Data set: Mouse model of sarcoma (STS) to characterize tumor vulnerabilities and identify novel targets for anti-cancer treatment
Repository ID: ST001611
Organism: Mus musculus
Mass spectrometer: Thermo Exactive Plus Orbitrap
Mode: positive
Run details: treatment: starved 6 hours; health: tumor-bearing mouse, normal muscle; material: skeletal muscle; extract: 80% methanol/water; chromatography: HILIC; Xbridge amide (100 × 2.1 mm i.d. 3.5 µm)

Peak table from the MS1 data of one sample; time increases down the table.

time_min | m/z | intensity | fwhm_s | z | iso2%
10.43 | 268.164 | 1.3e5 | 12 | 1 | -
10.46 | 229.155 | 1.8e5 | 13 | 1 | -
10.46 | 228.171 | 7.5e4 | 12 | 1 | -
10.46 | 415.135 | 7.0e4 | 16 | - | -
10.46 | 340.224 | 5.6e4 | 12 | 1 | -
10.46 | 147.613 | 3.0e4 | 12 | - | -
10.46 | 152.071 | 2.7e4 | 12 | - | -
10.46 | 204.148 | 2.6e4 | 24 | - | -
10.46 | 136.931 | 2.3e4 | 69 | - | -
10.48 | 218.150 | 3.9e5 | 16 | 1 | -
10.48 | 170.123 | 5.1e4 | 12 | - | -
10.51 | 179.136 | 2.1e4 | 13 | - | -
10.53 | 240.132 | 2.4e4 | 14 | - | -
10.53 | 147.105 | 2.2e4 | 10 | - | -
10.55 | 144.102 | 3.7e5 | 13 | 1 | -
10.55 | 255.145 | 2.3e5 | 8 | 1 | -
10.55 | 232.166 | 7.5e4 | 10 | - | -
10.55 | 260.197 | 6.8e4 | 20 | - | -
10.55 | 168.152 | 6.4e4 | 11 | - | -
10.55 | 204.135 | 5.5e4 | 16 | - | -
10.55 | 186.124 | 4.2e4 | 18 | - | -
10.55 | 151.126 | 3.4e4 | 11 | - | -
10.55 | 130.081 | 2.7e4 | 7 | - | -
10.58 | 213.639 | 3.0e4 | 11 | - | -
10.58 | 213.121 | 2.9e4 | 13 | - | -
10.58 | 155.079 | 2.4e4 | 16 | - | -
10.60 | 133.097 | 5.1e5 | 13 | 1 | -
10.60 | 116.071 | 4.6e5 | 27 | 1 | -
10.60 | 185.069 | 3.0e5 | 8 | 1 | 8
10.60 | 129.102 | 2.9e5 | 13 | 1 | -
10.60 | 246.157 | 2.9e5 | 7 | 1 | 16
10.60 | 115.087 | 1.2e5 | 14 | - | -
10.60 | 207.051 | 9.9e4 | 13 | - | -
10.60 | 260.172 | 9.6e4 | 11 | 1 | -
10.60 | 174.124 | 8.3e4 | 8 | - | -
10.60 | 357.123 | 8.3e4 | 14 | 1 | -
10.60 | 205.155 | 5.3e4 | 21 | - | -
10.60 | 226.087 | 5.0e4 | 15 | - | -
10.60 | 70.065 | 4.9e4 | 17 | - | -
10.60 | 203.071 | 4.8e4 | 15 | - | -
